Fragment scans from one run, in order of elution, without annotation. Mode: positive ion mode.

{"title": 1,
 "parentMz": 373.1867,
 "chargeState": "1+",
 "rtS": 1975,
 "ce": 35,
 "x": [108.977, 127.004, 164.214, 196.966, 266.924, 285.159, 355.154],
 "abundance": [39, 229, 26, 260, 74, 999, 63]}

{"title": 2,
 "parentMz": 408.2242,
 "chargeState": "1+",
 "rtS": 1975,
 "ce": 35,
 "x": [285.205, 372.769, 390.302],
 "abundance": [721, 999, 35]}

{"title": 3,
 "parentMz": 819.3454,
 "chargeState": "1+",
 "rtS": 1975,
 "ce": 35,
 "x": [472.239, 666.023, 667.009, 680.132, 722.521, 736.337, 736.997, 744.668, 778.243, 779.001, 786.316, 787.149, 801.132, 802.060],
 "abundance": [107, 233, 119, 553, 125, 228, 741, 145, 607, 164, 301, 999, 181, 175]}

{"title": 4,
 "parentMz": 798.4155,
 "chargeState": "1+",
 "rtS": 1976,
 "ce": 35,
 "x": [417.161, 469.311, 487.286, 489.239, 525.244, 568.402, 642.446, 660.789, 724.641, 735.676, 738.357, 779.788, 780.549],
 "abundance": [143, 412, 147, 428, 263, 272, 401, 188, 630, 229, 999, 102, 461]}

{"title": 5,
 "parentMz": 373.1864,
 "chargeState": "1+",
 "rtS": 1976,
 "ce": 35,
 "x": [109.075, 127.109, 131.124, 196.891, 215.204, 267.072, 285.134, 326.838, 328.938, 337.771, 355.297],
 "abundance": [56, 305, 30, 259, 20, 84, 999, 22, 24, 28, 69]}

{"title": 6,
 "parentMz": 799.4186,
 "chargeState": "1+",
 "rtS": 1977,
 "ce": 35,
 "x": [407.240, 496.805, 553.394, 652.038, 655.217, 679.616, 685.398, 711.125, 722.970, 738.949, 763.327, 768.166, 781.160, 784.672],
 "abundance": [165, 241, 290, 367, 311, 651, 227, 172, 395, 818, 318, 165, 999, 158]}

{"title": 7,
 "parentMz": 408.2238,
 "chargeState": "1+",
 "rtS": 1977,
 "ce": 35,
 "x": [285.062, 311.183, 318.306, 357.861, 367.019, 372.737, 380.219, 381.368, 390.436, 391.239, 399.047, 399.698],
 "abundance": [598, 47, 35, 20, 97, 999, 40, 57, 762, 30, 25, 22]}

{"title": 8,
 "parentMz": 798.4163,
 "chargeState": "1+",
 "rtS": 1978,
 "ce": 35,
 "x": [279.228, 424.171, 468.313, 527.566, 565.168, 576.219, 602.320, 636.114, 653.545, 693.415, 709.100, 738.133, 764.381, 780.278],
 "abundance": [131, 180, 277, 240, 146, 106, 231, 666, 190, 126, 109, 999, 149, 963]}

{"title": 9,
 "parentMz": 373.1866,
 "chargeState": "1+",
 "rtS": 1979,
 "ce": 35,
 "x": [127.142, 164.078, 196.947, 215.247, 266.712, 271.223, 282.164, 285.136, 312.291, 317.392, 324.138, 327.237, 337.271],
 "abundance": [277, 38, 383, 31, 100, 28, 27, 999, 20, 21, 25, 41, 38]}

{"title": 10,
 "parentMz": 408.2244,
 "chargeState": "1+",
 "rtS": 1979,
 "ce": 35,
 "x": [238.237, 285.291, 295.172, 311.183, 333.283, 365.189, 366.896, 372.771, 373.453, 375.187, 380.421, 390.329, 391.316, 399.486],
 "abundance": [76, 183, 106, 76, 44, 117, 138, 645, 92, 100, 42, 999, 110, 114]}

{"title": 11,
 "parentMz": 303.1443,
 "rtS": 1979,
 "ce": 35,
 "x": [131.091, 154.913, 177.177, 184.976, 200.973, 207.162, 215.202, 244.794, 257.179, 259.083, 275.076, 285.224, 293.892, 294.838],
 "abundance": [62, 85, 69, 33, 40, 74, 767, 70, 123, 94, 42, 999, 100, 40]}

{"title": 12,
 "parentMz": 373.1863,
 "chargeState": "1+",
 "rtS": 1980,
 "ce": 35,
 "x": [127.131, 131.108, 164.214, 196.993, 214.836, 267.035, 270.954, 285.123, 288.790, 300.751, 304.107, 337.078, 355.196, 356.227],
 "abundance": [229, 90, 40, 389, 22, 100, 21, 999, 26, 24, 30, 23, 77, 20]}

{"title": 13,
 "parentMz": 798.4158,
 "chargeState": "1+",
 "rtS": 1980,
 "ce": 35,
 "x": [231.220, 551.265, 602.790, 616.199, 650.552, 682.556, 684.396, 738.547, 749.158, 768.034, 778.792, 779.508, 780.399, 781.669],
 "abundance": [71, 124, 188, 158, 133, 305, 139, 326, 112, 186, 231, 342, 999, 71]}

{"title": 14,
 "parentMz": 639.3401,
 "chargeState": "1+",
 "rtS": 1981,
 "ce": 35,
 "x": [211.145, 285.233, 337.385, 395.240, 427.328, 459.176, 477.234, 490.365, 498.379, 550.680, 603.368, 607.344, 621.251, 622.158],
 "abundance": [83, 90, 83, 114, 128, 175, 644, 99, 257, 83, 88, 194, 999, 116]}

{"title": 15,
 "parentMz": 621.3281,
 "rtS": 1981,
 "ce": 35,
 "x": [267.201, 283.173, 321.151, 339.212, 395.301, 409.249, 459.383, 477.266, 493.359, 539.380, 547.230, 557.358, 585.341, 603.258],
 "abundance": [220, 149, 157, 263, 337, 101, 532, 623, 119, 120, 177, 129, 265, 999]}

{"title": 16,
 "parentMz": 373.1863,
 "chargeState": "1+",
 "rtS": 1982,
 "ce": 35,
 "x": [109.148, 127.099, 136.032, 164.148, 196.986, 215.066, 243.051, 258.147, 266.916, 285.050, 299.115, 312.298, 355.194, 358.204],
 "abundance": [102, 286, 22, 46, 434, 67, 23, 39, 107, 999, 28, 43, 100, 25]}

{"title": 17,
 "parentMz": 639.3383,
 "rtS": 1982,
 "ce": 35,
 "x": [267.042, 269.322, 353.127, 399.345, 427.196, 465.514, 477.282, 495.398, 498.309, 557.826, 585.154, 603.487, 607.421, 621.322],
 "abundance": [298, 101, 182, 136, 291, 119, 983, 274, 312, 113, 215, 206, 296, 999]}

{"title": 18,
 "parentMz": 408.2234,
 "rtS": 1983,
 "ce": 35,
 "x": [237.264, 238.250, 239.216, 253.255, 268.900, 314.079, 320.256, 326.329, 332.396, 367.155, 372.357, 373.080, 384.970, 390.447],
 "abundance": [64, 56, 43, 48, 52, 47, 57, 65, 68, 136, 219, 222, 94, 999]}

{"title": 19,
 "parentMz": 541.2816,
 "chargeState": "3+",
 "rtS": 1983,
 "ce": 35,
 "x": [404.783, 491.325, 497.739, 509.693, 525.705, 626.149, 679.947, 736.256, 736.913],
 "abundance": [22, 188, 51, 129, 92, 32, 67, 999, 707]}

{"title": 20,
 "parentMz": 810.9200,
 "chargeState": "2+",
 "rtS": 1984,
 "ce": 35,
 "x": [666.119, 679.992, 680.928, 722.517, 727.732, 736.557, 737.337, 788.049, 793.178, 994.390, 1065.486, 1164.498, 1165.497, 1221.496],
 "abundance": [143, 494, 63, 128, 50, 999, 133, 157, 78, 50, 102, 161, 93, 63]}

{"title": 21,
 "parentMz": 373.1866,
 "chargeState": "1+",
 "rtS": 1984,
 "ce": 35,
 "x": [108.998, 127.152, 131.016, 164.182, 197.133, 266.955, 281.321, 285.063, 301.321, 329.089, 345.289, 355.210, 356.343, 358.224],
 "abundance": [99, 159, 86, 82, 418, 102, 25, 999, 34, 30, 46, 217, 45, 24]}

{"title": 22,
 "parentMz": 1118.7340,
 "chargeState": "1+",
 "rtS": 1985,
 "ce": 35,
 "x": [479.340, 663.188, 778.381, 794.730, 938.664, 956.743, 1012.880, 1100.423],
 "abundance": [225, 66, 509, 885, 999, 278, 186, 388]}

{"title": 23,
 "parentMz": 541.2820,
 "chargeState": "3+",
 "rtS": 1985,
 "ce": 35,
 "x": [491.348, 497.980, 509.745, 525.725, 582.854, 679.964, 736.517, 737.470],
 "abundance": [138, 28, 115, 49, 24, 46, 999, 24]}

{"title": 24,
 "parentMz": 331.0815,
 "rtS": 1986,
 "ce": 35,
 "x": [316.055, 317.156],
 "abundance": [999, 53]}

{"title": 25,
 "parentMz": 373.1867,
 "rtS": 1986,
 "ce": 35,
 "x": [109.104, 127.156, 131.171, 164.104, 182.792, 197.026, 215.023, 266.956, 271.115, 285.158, 345.156, 355.318, 358.145, 364.238],
 "abundance": [53, 318, 56, 95, 36, 335, 39, 138, 63, 999, 99, 185, 53, 37]}

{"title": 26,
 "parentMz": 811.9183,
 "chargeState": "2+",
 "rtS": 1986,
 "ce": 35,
 "x": [666.184, 666.839, 680.247, 681.016, 722.831, 723.552, 736.660, 737.450, 788.842, 794.038, 1067.515, 1165.564, 1166.541, 1223.516],
 "abundance": [68, 78, 274, 351, 76, 85, 272, 999, 223, 103, 69, 111, 142, 62]}

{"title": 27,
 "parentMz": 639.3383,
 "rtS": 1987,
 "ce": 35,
 "x": [267.274, 269.242, 283.254, 377.210, 393.180, 427.249, 477.291, 479.445, 495.213, 498.388, 557.681, 607.206, 611.536, 621.305],
 "abundance": [96, 128, 209, 86, 88, 269, 687, 96, 223, 999, 132, 221, 127, 912]}

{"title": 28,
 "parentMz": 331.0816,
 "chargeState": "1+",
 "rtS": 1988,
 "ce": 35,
 "x": [316.071, 317.154],
 "abundance": [999, 58]}

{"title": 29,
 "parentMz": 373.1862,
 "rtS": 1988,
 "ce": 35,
 "x": [109.132, 127.130, 131.134, 164.010, 178.087, 197.140, 215.037, 266.932, 285.191, 333.408, 337.171, 345.387, 355.041, 364.936],
 "abundance": [35, 148, 67, 42, 41, 273, 23, 62, 999, 20, 43, 73, 266, 26]}

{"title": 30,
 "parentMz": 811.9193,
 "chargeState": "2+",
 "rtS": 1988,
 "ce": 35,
 "x": [667.036, 680.114, 680.950, 723.546, 728.131, 736.772, 737.513, 788.952, 794.574, 1164.471, 1165.474, 1166.488, 1222.552, 1223.570],
 "abundance": [107, 218, 433, 117, 72, 535, 999, 266, 96, 72, 114, 158, 58, 65]}

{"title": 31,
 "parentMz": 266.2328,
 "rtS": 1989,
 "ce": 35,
 "x": [138.108, 167.127, 174.002, 175.019, 202.039, 203.117, 220.146, 222.226, 223.061, 237.945, 238.770, 249.032, 249.889, 251.220],
 "abundance": [31, 95, 67, 23, 565, 22, 20, 80, 55, 999, 42, 831, 27, 26]}

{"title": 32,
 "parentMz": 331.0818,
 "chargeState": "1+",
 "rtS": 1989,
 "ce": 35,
 "x": [316.074, 317.088],
 "abundance": [999, 62]}

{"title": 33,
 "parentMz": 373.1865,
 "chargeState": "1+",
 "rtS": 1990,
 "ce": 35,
 "x": [127.119, 131.145, 164.121, 182.925, 197.044, 252.909, 267.009, 271.198, 285.077, 299.152, 327.088, 328.238, 345.142, 355.120],
 "abundance": [262, 33, 79, 34, 479, 52, 111, 38, 999, 43, 45, 33, 70, 424]}

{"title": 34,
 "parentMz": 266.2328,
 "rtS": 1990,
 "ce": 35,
 "x": [166.012, 167.090, 173.976, 175.183, 195.005, 202.072, 202.955, 220.995, 222.205, 223.098, 238.012, 239.065, 249.245],
 "abundance": [109, 70, 54, 21, 25, 642, 23, 26, 33, 23, 999, 21, 355]}

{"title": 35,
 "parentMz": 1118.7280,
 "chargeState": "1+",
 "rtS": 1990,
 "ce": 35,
 "x": [471.308, 540.369, 563.975, 609.468, 632.309, 827.332, 906.305, 938.718, 1011.095, 1022.797, 1046.109, 1082.183, 1091.500, 1100.502],
 "abundance": [429, 449, 388, 277, 601, 472, 725, 255, 459, 561, 321, 349, 421, 999]}

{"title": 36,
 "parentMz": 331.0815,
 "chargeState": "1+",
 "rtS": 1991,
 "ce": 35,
 "x": [316.049, 317.071],
 "abundance": [999, 62]}

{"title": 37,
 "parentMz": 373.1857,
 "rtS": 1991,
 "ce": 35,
 "x": [109.104, 127.013, 131.065, 164.201, 196.997, 215.113, 267.168, 271.095, 285.157, 298.983, 345.221, 355.221],
 "abundance": [56, 266, 55, 43, 538, 48, 84, 70, 999, 49, 29, 376]}

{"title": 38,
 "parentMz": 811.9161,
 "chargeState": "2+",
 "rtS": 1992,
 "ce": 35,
 "x": [666.134, 667.064, 680.248, 680.979, 722.591, 723.605, 737.252, 737.984, 788.859, 794.339, 1067.478, 1164.506, 1165.454, 1166.526],
 "abundance": [76, 87, 201, 397, 40, 95, 999, 155, 175, 82, 43, 54, 95, 128]}

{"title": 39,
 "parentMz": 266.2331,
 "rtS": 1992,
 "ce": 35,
 "x": [166.056, 167.018, 174.119, 195.077, 202.015, 222.238, 222.981, 230.162, 238.034, 239.072, 249.032, 257.218],
 "abundance": [122, 75, 68, 37, 539, 47, 33, 21, 999, 48, 700, 46]}

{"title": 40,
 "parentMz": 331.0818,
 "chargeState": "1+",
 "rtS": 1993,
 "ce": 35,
 "x": [316.128, 317.133],
 "abundance": [999, 64]}

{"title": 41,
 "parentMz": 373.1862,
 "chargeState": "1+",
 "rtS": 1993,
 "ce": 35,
 "x": [109.061, 127.154, 131.111, 164.216, 197.029, 215.159, 252.981, 267.026, 271.121, 285.148, 299.114, 326.979, 345.057, 355.126],
 "abundance": [73, 381, 50, 33, 563, 59, 29, 103, 45, 999, 59, 24, 33, 377]}

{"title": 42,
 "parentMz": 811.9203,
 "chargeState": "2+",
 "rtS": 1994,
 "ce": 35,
 "x": [680.202, 680.959, 723.089, 728.458, 736.656, 737.438, 789.042, 794.099, 1067.460, 1164.328, 1165.453, 1166.521, 1222.599, 1223.592],
 "abundance": [182, 424, 97, 49, 375, 999, 288, 133, 61, 56, 116, 173, 58, 70]}

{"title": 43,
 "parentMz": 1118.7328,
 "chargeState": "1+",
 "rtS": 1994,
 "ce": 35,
 "x": [666.308, 681.088, 704.207, 793.777, 956.392, 984.328, 1100.239],
 "abundance": [169, 193, 999, 259, 360, 338, 128]}

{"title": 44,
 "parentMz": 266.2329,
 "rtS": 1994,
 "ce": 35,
 "x": [138.074, 166.048, 167.129, 173.976, 195.100, 201.989, 202.830, 223.105, 225.093, 238.003, 249.098],
 "abundance": [25, 119, 62, 119, 31, 408, 28, 41, 21, 999, 697]}

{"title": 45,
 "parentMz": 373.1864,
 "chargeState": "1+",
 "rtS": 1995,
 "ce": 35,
 "x": [109.119, 127.098, 164.212, 197.002, 215.035, 266.888, 271.161, 285.174, 298.996, 327.198, 355.169, 358.042],
 "abundance": [43, 344, 57, 560, 22, 141, 35, 999, 29, 36, 393, 24]}

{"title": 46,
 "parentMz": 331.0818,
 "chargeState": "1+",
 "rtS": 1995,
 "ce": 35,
 "x": [316.067, 317.210],
 "abundance": [999, 53]}

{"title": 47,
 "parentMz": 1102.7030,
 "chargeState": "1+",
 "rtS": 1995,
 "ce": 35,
 "x": [339.154, 485.272, 486.352, 607.296, 608.388, 647.307, 648.400, 665.170, 666.215, 892.399, 971.479, 1044.152, 1074.503, 1084.489],
 "abundance": [77, 189, 254, 90, 65, 159, 336, 586, 999, 100, 101, 233, 66, 437]}

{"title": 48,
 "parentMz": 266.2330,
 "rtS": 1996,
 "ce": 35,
 "x": [166.056, 167.077, 174.168, 202.022, 222.114, 223.010, 237.951, 248.972, 257.803],
 "abundance": [118, 60, 61, 553, 45, 50, 990, 999, 36]}

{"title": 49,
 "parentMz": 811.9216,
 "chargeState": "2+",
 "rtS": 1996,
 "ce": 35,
 "x": [666.076, 666.899, 680.179, 680.849, 681.491, 723.662, 736.721, 737.470, 788.981, 794.215, 1067.503, 1165.436, 1166.492, 1223.505],
 "abundance": [96, 115, 255, 367, 107, 128, 393, 999, 297, 114, 68, 122, 180, 77]}

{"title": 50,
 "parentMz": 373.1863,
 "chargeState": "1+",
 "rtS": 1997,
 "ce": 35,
 "x": [109.145, 127.083, 131.141, 197.011, 215.166, 266.944, 285.181, 355.136],
 "abundance": [84, 344, 66, 515, 27, 189, 999, 111]}

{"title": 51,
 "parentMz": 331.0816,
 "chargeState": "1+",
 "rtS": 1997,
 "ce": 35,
 "x": [316.082, 317.196],
 "abundance": [999, 68]}

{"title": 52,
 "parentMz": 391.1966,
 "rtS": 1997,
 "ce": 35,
 "x": [149.136, 166.931, 260.175, 272.300, 278.948, 308.741, 319.191, 339.985, 347.128, 350.214, 355.295, 360.109, 373.206, 376.315],
 "abundance": [999, 291, 55, 111, 211, 215, 109, 66, 67, 40, 42, 48, 174, 52]}

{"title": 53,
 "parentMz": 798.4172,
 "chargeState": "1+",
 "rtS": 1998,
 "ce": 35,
 "x": [252.984, 394.098, 402.235, 435.767, 537.546, 554.087, 626.596, 636.311, 690.422, 738.482, 740.039, 762.283, 765.991, 780.248],
 "abundance": [157, 741, 281, 175, 139, 180, 199, 524, 239, 762, 303, 214, 145, 999]}

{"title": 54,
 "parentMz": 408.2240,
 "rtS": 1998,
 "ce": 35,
 "x": [197.233, 255.247, 278.294, 285.143, 290.337, 299.238, 302.725, 314.156, 322.288, 326.967, 351.711, 362.181, 363.784, 384.805],
 "abundance": [95, 212, 105, 999, 107, 82, 90, 235, 81, 149, 259, 103, 210, 74]}

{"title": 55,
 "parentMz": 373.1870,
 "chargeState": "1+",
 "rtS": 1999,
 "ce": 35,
 "x": [109.086, 127.018, 131.047, 197.125, 215.147, 266.838, 285.088],
 "abundance": [72, 295, 75, 539, 53, 202, 999]}

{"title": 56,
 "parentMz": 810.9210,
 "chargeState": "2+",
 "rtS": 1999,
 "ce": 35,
 "x": [666.019, 680.060, 680.996, 722.650, 736.560, 737.406, 788.014, 793.142, 994.380, 1065.423, 1066.517, 1164.503, 1165.484, 1221.524],
 "abundance": [125, 500, 57, 137, 999, 113, 180, 71, 57, 68, 40, 154, 101, 67]}

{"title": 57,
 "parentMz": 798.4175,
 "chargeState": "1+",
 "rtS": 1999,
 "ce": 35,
 "x": [553.123, 554.344, 603.735, 606.089, 636.537, 643.607, 700.411, 738.503, 768.429, 779.129, 780.290],
 "abundance": [76, 145, 207, 60, 70, 137, 156, 783, 71, 107, 999]}

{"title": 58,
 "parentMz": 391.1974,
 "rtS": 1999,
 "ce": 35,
 "x": [149.056, 167.060, 185.199, 271.312, 278.819, 292.339, 301.030, 306.228, 308.048, 309.088, 359.161, 363.354, 373.333, 377.300],
 "abundance": [902, 999, 96, 100, 524, 98, 313, 224, 278, 236, 370, 273, 377, 118]}

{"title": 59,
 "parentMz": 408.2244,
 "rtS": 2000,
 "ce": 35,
 "x": [196.945, 213.088, 238.226, 285.158, 299.193, 302.841, 335.063, 358.382, 364.439, 373.132, 384.940, 390.458, 392.397, 399.678],
 "abundance": [64, 35, 40, 999, 162, 109, 48, 52, 61, 583, 36, 948, 32, 115]}

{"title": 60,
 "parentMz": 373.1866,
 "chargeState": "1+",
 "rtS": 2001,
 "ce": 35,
 "x": [109.041, 127.092, 131.106, 197.041, 215.096, 266.831, 285.085],
 "abundance": [67, 326, 87, 628, 38, 171, 999]}

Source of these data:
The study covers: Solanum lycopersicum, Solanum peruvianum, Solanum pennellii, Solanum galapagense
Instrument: LTQ-FT (Thermo Fisher Scientific)
Run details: tissue: fruit; organism: Solanum pennellii; cultivar: LA0716
Data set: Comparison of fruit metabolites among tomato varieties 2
